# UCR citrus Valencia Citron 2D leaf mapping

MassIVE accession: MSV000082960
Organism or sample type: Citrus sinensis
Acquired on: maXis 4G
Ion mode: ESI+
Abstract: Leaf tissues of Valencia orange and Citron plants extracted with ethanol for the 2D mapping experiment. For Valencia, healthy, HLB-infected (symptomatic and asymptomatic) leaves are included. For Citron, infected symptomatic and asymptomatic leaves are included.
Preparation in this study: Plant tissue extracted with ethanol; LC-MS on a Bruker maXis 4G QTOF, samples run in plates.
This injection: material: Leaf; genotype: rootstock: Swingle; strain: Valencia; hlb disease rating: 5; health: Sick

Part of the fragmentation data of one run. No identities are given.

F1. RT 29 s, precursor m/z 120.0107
96.993 (9) | 102.948 (7) | 115.000 (8) | 120.010 (100)

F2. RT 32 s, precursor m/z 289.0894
113.023 (43) | 121.028 (33) | 163.053 (35) | 164.900 (35) | 172.027 (31) | 184.966 (33) | 185.041 (100) | 187.070 (30) | 199.999 (32) | 203.026 (28) | 203.055 (65) | 209.944 (30) | 210.987 (27) | 229.089 (58) | 244.104 (28) | 251.021 (26) | 251.069 (85) | 251.141 (27) | 263.074 (49) | 269.077 (40) | 270.909 (26) | 275.075 (40)

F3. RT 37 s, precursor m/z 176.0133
75.022 (52) | 87.958 (48) | 122.019 (35) | 142.991 (25) | 145.028 (30) | 150.017 (32) | 155.030 (40) | 158.001 (27) | 160.050 (43) | 160.075 (100) | 163.024 (38) | 165.990 (33) | 170.018 (19) | 170.967 (40) | 176.017 (60)

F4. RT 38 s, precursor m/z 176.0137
84.040 (37) | 106.974 (24) | 106.990 (42) | 129.055 (34) | 133.990 (27) | 138.953 (42) | 148.973 (26) | 150.014 (21) | 156.963 (66) | 158.002 (73) | 160.073 (100) | 160.113 (37) | 161.040 (39) | 170.963 (87) | 176.015 (60)

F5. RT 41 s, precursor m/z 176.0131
84.961 (41) | 89.038 (21) | 117.036 (18) | 128.026 (24) | 134.947 (17) | 138.964 (14) | 140.050 (19) | 140.955 (28) | 150.016 (50) | 156.971 (29) | 158.002 (36) | 158.970 (18) | 159.012 (16) | 159.965 (23) | 160.075 (41) | 172.964 (17) | 174.006 (33) | 176.011 (100)

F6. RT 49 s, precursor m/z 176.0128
106.994 (100) | 116.972 (24) | 125.002 (30) | 131.042 (20) | 134.990 (26) | 138.965 (24) | 144.987 (54) | 146.034 (19) | 146.961 (29) | 149.010 (29) | 150.015 (22) | 151.946 (34) | 153.001 (40) | 155.973 (29) | 156.961 (34) | 158.004 (26) | 159.008 (22) | 164.980 (30) | 176.011 (49)

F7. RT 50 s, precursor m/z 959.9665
451.997 (9) | 475.367 (11) | 548.054 (10) | 600.898 (12) | 607.751 (10) | 677.981 (16) | 678.279 (11) | 749.143 (11) | 772.539 (13) | 786.677 (10) | 789.986 (15) | 801.684 (10) | 808.780 (9) | 812.106 (10) | 821.868 (9) | 857.443 (11) | 889.751 (10) | 903.576 (12) | 922.016 (89) | 922.926 (12) | 957.992 (25) | 959.966 (100)

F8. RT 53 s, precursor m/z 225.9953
121.031 (34) | 141.064 (46) | 156.966 (35) | 158.080 (35) | 159.967 (40) | 169.071 (25) | 172.059 (27) | 174.980 (29) | 175.041 (100) | 179.042 (38) | 183.035 (36) | 184.975 (72) | 186.933 (31) | 186.963 (50) | 187.039 (32) | 187.074 (27) | 199.947 (24) | 201.052 (38) | 207.984 (39) | 213.051 (90) | 214.063 (73) | 216.976 (39)

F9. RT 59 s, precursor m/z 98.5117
78.000 (81) | 87.003 (72) | 95.012 (100) | 95.946 (84)

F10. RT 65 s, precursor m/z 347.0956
85.025 (28) | 121.029 (61) | 148.052 (36) | 158.992 (30) | 191.951 (37) | 212.067 (47) | 220.959 (31) | 231.962 (29) | 241.041 (45) | 244.127 (28) | 252.064 (37) | 253.067 (46) | 260.899 (29) | 261.101 (25) | 285.021 (28) | 300.902 (25) | 303.112 (26) | 317.069 (25) | 326.399 (30) | 331.123 (29) | 345.231 (28) | 347.091 (100)

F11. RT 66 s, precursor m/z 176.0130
97.067 (33) | 125.003 (52) | 148.975 (37) | 150.012 (36) | 156.963 (78) | 158.003 (100) | 158.965 (25) | 167.962 (46)

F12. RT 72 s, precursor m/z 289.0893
119.950 (10) | 159.045 (12) | 179.045 (11) | 197.037 (10) | 198.060 (8) | 211.995 (10) | 219.024 (9) | 227.962 (8) | 229.089 (14) | 236.955 (8) | 243.031 (9) | 243.050 (8) | 244.978 (8) | 244.999 (8) | 251.067 (23) | 256.062 (9) | 264.913 (8) | 269.080 (15) | 271.094 (9) | 278.072 (8) | 285.010 (27) | 289.090 (100)

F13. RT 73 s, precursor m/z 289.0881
83.952 (6) | 147.045 (7) | 153.008 (7) | 168.921 (7) | 214.061 (7) | 216.973 (10) | 222.008 (8) | 227.080 (6) | 229.043 (11) | 229.083 (13) | 230.008 (11) | 243.046 (16) | 246.898 (7) | 251.067 (6) | 264.906 (8) | 271.070 (8) | 272.936 (6) | 274.124 (7) | 275.070 (6) | 278.889 (6) | 285.023 (10) | 289.087 (100)

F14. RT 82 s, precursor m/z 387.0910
105.033 (9) | 117.031 (8) | 120.085 (11) | 137.134 (8) | 139.056 (7) | 145.028 (38) | 147.043 (12) | 177.053 (100) | 225.142 (14) | 229.085 (8) | 243.048 (7) | 245.065 (16) | 262.977 (7) | 288.064 (7) | 309.018 (10) | 311.031 (10) | 317.076 (11) | 346.095 (8) | 357.068 (8) | 383.981 (8) | 385.131 (8) | 387.087 (88)

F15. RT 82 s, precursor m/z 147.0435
98.975 (4) | 119.048 (37) | 119.089 (10) | 147.042 (100)

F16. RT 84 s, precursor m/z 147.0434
84.962 (11) | 85.016 (6) | 91.054 (19) | 119.044 (25) | 147.042 (100)

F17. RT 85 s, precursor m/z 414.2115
85.028 (4) | 99.044 (4) | 121.044 (2) | 121.066 (42) | 127.039 (7) | 128.046 (3) | 136.044 (3) | 136.063 (4) | 145.051 (6) | 147.047 (3) | 152.106 (30) | 153.109 (3) | 177.054 (10) | 187.058 (3) | 226.062 (2) | 234.146 (3) | 272.042 (2) | 396.201 (8) | 397.204 (4) | 412.090 (3) | 412.137 (3) | 414.213 (100)

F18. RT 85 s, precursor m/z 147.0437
91.052 (14) | 119.048 (33) | 122.019 (9) | 128.060 (6) | 130.002 (7) | 130.044 (9) | 136.949 (7) | 147.042 (100)

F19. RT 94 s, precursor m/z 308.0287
114.106 (11) | 145.026 (34) | 146.032 (24) | 163.035 (11) | 165.064 (14) | 165.088 (15) | 174.975 (11) | 177.007 (12) | 177.056 (100) | 194.058 (12) | 217.052 (18) | 231.067 (11) | 239.134 (16) | 242.888 (14) | 249.039 (12) | 252.065 (11) | 257.049 (12) | 262.110 (11) | 267.000 (17) | 277.055 (12) | 285.008 (27) | 306.003 (11)

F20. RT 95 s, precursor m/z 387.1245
103.040 (3) | 144.065 (4) | 144.101 (4) | 145.029 (12) | 149.059 (8) | 177.055 (100) | 178.061 (10) | 181.090 (5) | 181.111 (4) | 193.022 (5) | 205.017 (3) | 207.136 (6) | 225.148 (5) | 267.047 (5) | 291.074 (4) | 328.109 (4) | 343.133 (7) | 344.140 (4) | 369.200 (4) | 385.145 (6) | 385.237 (5) | 387.127 (67)

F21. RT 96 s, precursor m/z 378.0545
105.032 (61) | 106.034 (8) | 127.040 (24) | 129.066 (7) | 145.051 (8) | 172.106 (10) | 174.092 (37) | 175.093 (9) | 177.048 (9) | 200.107 (21) | 201.112 (15) | 218.116 (100) | 228.998 (10) | 233.024 (16) | 289.022 (7) | 301.040 (9) | 313.035 (11) | 336.145 (25) | 341.017 (9) | 344.157 (9) | 354.879 (7) | 373.038 (15)

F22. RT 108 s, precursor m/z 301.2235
88.085 (8) | 116.984 (7) | 147.043 (10) | 147.071 (8) | 149.013 (6) | 155.026 (7) | 162.937 (7) | 203.140 (12) | 214.142 (8) | 215.039 (7) | 215.158 (7) | 229.002 (6) | 231.114 (9) | 255.114 (7) | 259.089 (10) | 279.052 (11) | 279.098 (7) | 280.012 (7) | 280.050 (19) | 284.199 (15) | 284.766 (8) | 301.224 (100)

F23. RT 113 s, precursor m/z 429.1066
160.049 (16) | 162.055 (26) | 171.040 (22) | 253.084 (17) | 253.107 (32) | 271.121 (100) | 279.093 (20) | 296.103 (14) | 297.102 (24) | 304.056 (16) | 315.111 (66) | 315.144 (14) | 316.114 (20) | 339.114 (24) | 343.105 (23) | 366.863 (15) | 376.011 (17) | 385.124 (22) | 388.098 (16) | 389.158 (24) | 399.045 (15) | 427.183 (17)

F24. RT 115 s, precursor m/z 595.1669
169.036 (18) | 207.063 (22) | 325.071 (39) | 337.094 (100) | 338.103 (31) | 345.132 (22) | 349.065 (16) | 355.083 (17) | 361.076 (17) | 367.088 (19) | 379.083 (25) | 380.088 (22) | 391.088 (43) | 409.084 (19) | 421.094 (18) | 439.103 (20) | 457.115 (36) | 475.122 (29) | 577.152 (56) | 578.149 (24) | 593.219 (31) | 595.174 (70)

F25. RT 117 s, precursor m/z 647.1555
303.059 (10) | 319.064 (8) | 337.101 (11) | 355.083 (7) | 385.091 (7) | 408.080 (8) | 459.063 (8) | 509.096 (8) | 527.121 (15) | 528.133 (7) | 556.074 (7) | 557.117 (11) | 558.174 (7) | 586.485 (7) | 611.148 (7) | 625.173 (14) | 626.636 (9) | 628.490 (7) | 629.144 (28) | 630.168 (8) | 644.145 (16) | 647.165 (100)

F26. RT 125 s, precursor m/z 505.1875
86.095 (12) | 122.059 (12) | 147.018 (12) | 147.045 (13) | 149.099 (13) | 175.037 (43) | 177.055 (49) | 207.066 (100) | 208.067 (22) | 251.066 (22) | 259.095 (28) | 281.063 (12) | 288.123 (14) | 299.090 (15) | 307.098 (14) | 309.020 (13) | 369.115 (18) | 369.136 (17) | 371.436 (12) | 433.127 (30) | 488.190 (26) | 502.175 (14)

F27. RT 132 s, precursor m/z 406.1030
85.029 (18) | 153.018 (8) | 177.070 (7) | 201.004 (9) | 217.985 (7) | 219.016 (11) | 231.015 (7) | 259.049 (8) | 261.046 (16) | 303.090 (14) | 305.089 (6) | 305.186 (8) | 325.068 (8) | 333.077 (27) | 334.084 (8) | 344.020 (10) | 349.814 (7) | 377.061 (8) | 387.048 (8) | 395.062 (10) | 396.055 (8) | 406.103 (100)

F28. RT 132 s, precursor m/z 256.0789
119.090 (38) | 139.007 (27) | 158.998 (53) | 171.076 (50) | 172.075 (31) | 177.006 (96) | 191.023 (43) | 203.070 (27) | 204.073 (31) | 205.048 (39) | 207.149 (36) | 213.042 (31) | 213.076 (28) | 217.047 (46) | 219.023 (29) | 225.061 (28) | 227.071 (79) | 229.047 (100) | 237.218 (28) | 244.993 (38) | 246.081 (38) | 256.078 (74)

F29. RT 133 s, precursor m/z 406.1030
85.029 (9) | 134.031 (9) | 138.050 (9) | 173.008 (9) | 173.134 (10) | 177.057 (14) | 198.094 (10) | 227.169 (11) | 231.087 (9) | 256.045 (10) | 267.051 (13) | 269.046 (11) | 326.063 (13) | 333.073 (16) | 338.081 (10) | 345.071 (12) | 373.066 (10) | 375.085 (9) | 383.062 (9) | 397.046 (11) | 401.051 (10) | 406.101 (100)

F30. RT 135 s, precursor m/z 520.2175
121.062 (23) | 122.068 (6) | 147.041 (11) | 152.107 (10) | 175.039 (26) | 192.044 (4) | 201.014 (4) | 207.065 (100) | 208.070 (14) | 222.070 (4) | 255.073 (6) | 295.161 (5) | 351.106 (8) | 355.110 (4) | 395.961 (4) | 417.006 (4) | 484.197 (4) | 498.999 (6) | 507.469 (4) | 507.497 (4) | 507.985 (4) | 520.220 (99)

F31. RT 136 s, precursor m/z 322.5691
135.120 (7) | 147.045 (8) | 177.008 (11) | 182.043 (6) | 194.031 (9) | 203.028 (12) | 207.016 (6) | 207.066 (7) | 218.039 (11) | 245.043 (15) | 246.044 (11) | 254.046 (21) | 271.057 (7) | 281.070 (13) | 284.068 (9) | 293.063 (6) | 302.056 (25) | 311.063 (19) | 311.263 (6) | 313.072 (34) | 320.068 (100) | 321.061 (8)

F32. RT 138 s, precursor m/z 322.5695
98.974 (10) | 128.060 (7) | 144.002 (8) | 147.079 (7) | 173.100 (8) | 176.991 (7) | 224.033 (7) | 236.037 (10) | 236.998 (7) | 245.043 (11) | 245.868 (8) | 247.050 (9) | 251.042 (14) | 281.080 (24) | 284.060 (11) | 299.085 (8) | 302.049 (12) | 311.063 (9) | 311.298 (12) | 313.072 (19) | 320.026 (11) | 320.065 (100)

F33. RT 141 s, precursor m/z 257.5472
127.042 (15) | 146.040 (13) | 159.031 (20) | 171.072 (14) | 189.048 (15) | 199.070 (17) | 201.055 (16) | 205.048 (38) | 217.047 (17) | 217.091 (19) | 227.066 (34) | 228.081 (16) | 229.049 (100) | 230.058 (26) | 231.009 (15) | 231.104 (19) | 234.952 (14) | 243.094 (15) | 246.036 (15) | 252.950 (17) | 253.964 (14) | 254.042 (51)

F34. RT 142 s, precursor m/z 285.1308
78.962 (6) | 123.115 (7) | 140.957 (6) | 155.009 (5) | 167.035 (6) | 169.956 (7) | 175.102 (6) | 186.071 (6) | 191.042 (8) | 199.027 (8) | 205.050 (7) | 206.976 (6) | 207.057 (9) | 229.067 (10) | 244.926 (6) | 247.243 (5) | 263.038 (10) | 266.957 (4) | 278.965 (9) | 279.066 (5) | 283.055 (4) | 285.129 (100)

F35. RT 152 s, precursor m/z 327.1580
96.964 (13) | 124.067 (12) | 153.051 (11) | 155.089 (11) | 206.072 (13) | 210.070 (22) | 214.070 (12) | 217.051 (30) | 219.906 (9) | 239.105 (11) | 241.033 (11) | 255.062 (10) | 255.119 (13) | 269.085 (10) | 271.099 (49) | 273.080 (10) | 285.114 (39) | 289.140 (10) | 291.993 (11) | 297.113 (29) | 302.218 (11) | 327.154 (100)

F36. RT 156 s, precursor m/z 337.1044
85.027 (7) | 105.069 (4) | 133.065 (10) | 138.063 (5) | 151.111 (4) | 177.011 (5) | 189.038 (7) | 197.148 (4) | 202.994 (4) | 227.033 (4) | 256.047 (4) | 258.896 (5) | 268.061 (5) | 275.780 (6) | 294.919 (9) | 300.916 (5) | 312.934 (10) | 314.042 (5) | 314.922 (4) | 317.059 (4) | 328.050 (5) | 337.106 (100)

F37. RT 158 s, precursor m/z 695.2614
178.988 (8) | 243.054 (10) | 263.094 (25) | 264.989 (9) | 281.107 (51) | 282.110 (7) | 299.116 (100) | 300.119 (10) | 317.125 (81) | 318.130 (10) | 335.129 (9) | 341.124 (15) | 367.104 (12) | 385.114 (27) | 403.127 (23) | 471.120 (14) | 489.126 (10) | 505.243 (23) | 523.262 (17) | 591.248 (17) | 609.243 (11) | 695.261 (36)

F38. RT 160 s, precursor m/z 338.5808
120.052 (6) | 128.990 (7) | 145.030 (6) | 161.006 (14) | 170.081 (8) | 177.003 (6) | 177.052 (13) | 193.038 (8) | 203.029 (6) | 216.976 (6) | 236.057 (8) | 236.811 (6) | 271.010 (6) | 271.062 (100) | 303.085 (10) | 314.926 (6) | 315.055 (9) | 317.068 (12) | 317.115 (6) | 319.068 (8) | 327.078 (14) | 330.697 (7)

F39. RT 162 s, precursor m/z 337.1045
93.069 (8) | 123.121 (10) | 132.089 (8) | 137.023 (8) | 137.060 (8) | 171.049 (7) | 184.065 (9) | 206.081 (8) | 219.021 (9) | 236.090 (9) | 258.900 (8) | 271.057 (14) | 281.034 (9) | 293.888 (7) | 296.917 (11) | 306.069 (7) | 312.942 (8) | 313.071 (8) | 314.921 (10) | 318.066 (9) | 327.088 (8) | 337.108 (100)

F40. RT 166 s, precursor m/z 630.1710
85.028 (11) | 129.053 (6) | 147.065 (8) | 153.018 (20) | 177.053 (11) | 179.033 (5) | 301.068 (6) | 303.086 (100) | 304.088 (24) | 325.072 (4) | 331.099 (8) | 341.033 (7) | 359.046 (8) | 377.056 (16) | 395.064 (13) | 449.144 (18) | 465.137 (8) | 476.117 (27) | 477.112 (5) | 503.089 (6) | 611.194 (7) | 630.171 (68)

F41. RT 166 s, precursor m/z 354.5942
123.039 (5) | 152.986 (9) | 153.016 (28) | 177.003 (7) | 177.056 (12) | 179.038 (10) | 188.999 (7) | 191.008 (5) | 219.016 (5) | 220.019 (5) | 247.039 (5) | 279.044 (6) | 291.041 (8) | 301.080 (6) | 303.086 (39) | 325.076 (45) | 333.876 (6) | 334.083 (45) | 335.053 (5) | 343.089 (100) | 344.090 (6) | 349.070 (7)

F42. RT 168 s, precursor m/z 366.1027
85.026 (7) | 143.001 (4) | 147.043 (8) | 153.018 (25) | 175.038 (11) | 177.054 (18) | 185.014 (3) | 201.009 (6) | 203.021 (5) | 207.065 (20) | 219.019 (9) | 237.027 (16) | 301.073 (12) | 303.086 (40) | 325.076 (66) | 333.075 (6) | 334.081 (67) | 342.081 (5) | 343.087 (100) | 344.020 (5) | 344.082 (4) | 351.110 (3)

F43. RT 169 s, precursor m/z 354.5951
172.991 (10) | 177.005 (9) | 200.986 (12) | 201.053 (15) | 219.011 (28) | 258.047 (27) | 270.055 (10) | 276.133 (9) | 276.993 (12) | 283.153 (9) | 286.053 (11) | 301.072 (100) | 302.068 (31) | 303.081 (9) | 313.013 (10) | 325.078 (41) | 329.060 (10) | 333.075 (35) | 334.037 (10) | 334.078 (41) | 334.231 (12) | 343.088 (43)

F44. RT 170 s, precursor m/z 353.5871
130.080 (12) | 158.996 (10) | 169.015 (10) | 177.054 (14) | 203.020 (14) | 213.057 (10) | 213.137 (13) | 220.096 (16) | 222.124 (10) | 224.020 (11) | 239.101 (12) | 258.054 (34) | 265.044 (10) | 266.161 (13) | 285.083 (10) | 286.046 (12) | 287.050 (25) | 301.071 (100) | 303.080 (20) | 333.084 (22) | 334.076 (16) | 343.076 (11)

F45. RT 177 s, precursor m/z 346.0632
149.045 (32) | 149.065 (32) | 161.019 (29) | 163.153 (26) | 170.077 (27) | 182.085 (48) | 194.027 (31) | 201.005 (35) | 205.129 (38) | 207.070 (26) | 223.135 (55) | 239.883 (26) | 242.130 (33) | 245.113 (34) | 261.036 (31) | 266.042 (26) | 297.102 (39) | 302.042 (34) | 303.046 (34) | 317.026 (46) | 332.054 (100) | 346.066 (56)

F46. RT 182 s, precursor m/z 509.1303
85.028 (11) | 147.044 (17) | 175.037 (11) | 176.042 (9) | 207.067 (62) | 208.065 (10) | 251.067 (9) | 281.080 (13) | 299.041 (9) | 303.083 (6) | 307.080 (6) | 307.124 (12) | 351.112 (6) | 361.018 (6) | 369.117 (9) | 377.060 (8) | 395.070 (6) | 451.161 (6) | 494.128 (11) | 494.176 (64) | 495.172 (15) | 509.131 (100)

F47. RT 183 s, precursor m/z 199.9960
114.973 (8) | 120.950 (14) | 140.964 (5) | 145.947 (9) | 146.963 (7) | 149.057 (6) | 150.950 (5) | 158.002 (31) | 158.969 (8) | 161.067 (9) | 172.035 (11) | 174.994 (16) | 176.012 (29) | 176.042 (16) | 176.977 (25) | 177.972 (12) | 183.047 (8) | 193.980 (10) | 194.054 (16) | 194.977 (18) | 197.056 (12) | 199.998 (100)

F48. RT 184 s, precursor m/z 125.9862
84.959 (100) | 97.004 (13) | 112.977 (6) | 115.028 (18)

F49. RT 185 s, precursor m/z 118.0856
107.016 (9) | 118.085 (100)

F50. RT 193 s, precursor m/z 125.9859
84.959 (100) | 102.969 (17)

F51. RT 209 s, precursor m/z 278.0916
119.088 (21) | 124.994 (21) | 133.069 (27) | 142.998 (19) | 174.096 (28) | 189.126 (36) | 198.112 (20) | 204.074 (24) | 205.059 (26) | 213.080 (25) | 216.969 (22) | 217.061 (44) | 226.032 (19) | 226.066 (94) | 235.075 (100) | 238.216 (21) | 244.078 (33) | 256.076 (19) | 256.324 (19) | 269.085 (29) | 271.143 (23) | 278.090 (50)

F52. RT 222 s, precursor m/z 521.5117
162.056 (7) | 174.070 (7) | 197.131 (9) | 216.030 (8) | 218.989 (7) | 239.175 (7) | 255.191 (7) | 259.049 (9) | 274.068 (100) | 275.076 (23) | 278.031 (7) | 287.201 (7) | 330.018 (8) | 331.102 (8) | 345.846 (7) | 416.015 (9) | 417.819 (8) | 479.822 (7) | 498.484 (16) | 507.500 (32) | 516.910 (7) | 519.014 (8)

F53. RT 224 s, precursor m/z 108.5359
87.005 (100) | 88.126 (9) | 99.016 (16)

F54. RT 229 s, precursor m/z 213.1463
120.949 (8) | 125.984 (12) | 135.049 (14) | 142.989 (45) | 143.991 (12) | 147.986 (15) | 149.133 (8) | 161.036 (14) | 162.005 (29) | 167.010 (11) | 171.989 (11) | 182.080 (10) | 185.008 (5) | 189.948 (10) | 213.148 (100)

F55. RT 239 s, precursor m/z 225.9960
142.076 (26) | 149.059 (22) | 157.068 (20) | 163.963 (21) | 170.074 (20) | 171.028 (27) | 174.993 (32) | 175.038 (26) | 176.006 (26) | 176.978 (26) | 184.973 (100) | 185.056 (35) | 191.938 (27) | 201.058 (38) | 202.961 (20) | 207.074 (20) | 209.980 (21) | 211.081 (34) | 213.055 (23) | 214.047 (29) | 215.949 (23) | 222.036 (25)

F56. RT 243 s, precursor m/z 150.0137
107.087 (8) | 110.001 (7) | 122.016 (10) | 131.930 (14) | 131.997 (14) | 134.993 (11) | 136.993 (5) | 137.056 (10) | 150.011 (100)

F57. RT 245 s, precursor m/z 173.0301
90.903 (14) | 113.103 (9) | 122.023 (13) | 130.010 (11) | 133.976 (10) | 137.122 (12) | 143.984 (12) | 148.131 (4) | 150.012 (100) | 154.067 (9) | 163.964 (9) | 168.022 (6) | 170.040 (10) | 170.186 (13)

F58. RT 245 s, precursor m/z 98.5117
86.175 (5) | 87.003 (19) | 95.009 (9) | 96.009 (26) | 98.510 (100)

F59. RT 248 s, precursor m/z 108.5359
87.003 (29) | 90.947 (15) | 96.008 (100) | 99.015 (36)

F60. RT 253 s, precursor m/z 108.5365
80.995 (11) | 86.006 (10) | 95.501 (13) | 96.009 (12) | 96.341 (6) | 98.511 (100)

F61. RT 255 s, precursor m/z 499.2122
83.079 (7) | 169.016 (8) | 233.116 (6) | 252.200 (6) | 259.118 (7) | 263.201 (6) | 267.100 (12) | 269.114 (8) | 270.101 (7) | 271.116 (6) | 305.049 (7) | 342.849 (6) | 353.122 (7) | 353.165 (8) | 369.196 (7) | 395.171 (13) | 413.180 (58) | 414.180 (8) | 432.011 (7) | 479.055 (7) | 489.864 (8) | 499.216 (100)

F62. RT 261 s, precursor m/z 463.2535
81.069 (10) | 95.085 (9) | 105.072 (8) | 107.083 (6) | 122.074 (6) | 127.039 (24) | 151.086 (8) | 161.129 (11) | 179.145 (21) | 195.144 (8) | 197.155 (12) | 237.143 (8) | 251.161 (6) | 287.161 (17) | 305.176 (34) | 323.185 (61) | 324.195 (6) | 341.196 (100) | 342.203 (12) | 359.204 (15) | 377.674 (6) | 425.684 (6)

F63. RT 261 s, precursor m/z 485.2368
127.034 (4) | 259.100 (3) | 259.126 (4) | 314.139 (3) | 329.107 (4) | 339.182 (5) | 341.855 (3) | 368.893 (5) | 387.931 (5) | 389.902 (5) | 391.745 (4) | 399.198 (83) | 400.202 (18) | 401.239 (3) | 410.842 (7) | 428.847 (4) | 437.001 (3) | 446.861 (4) | 464.868 (6) | 482.891 (3) | 483.656 (3) | 485.237 (100)
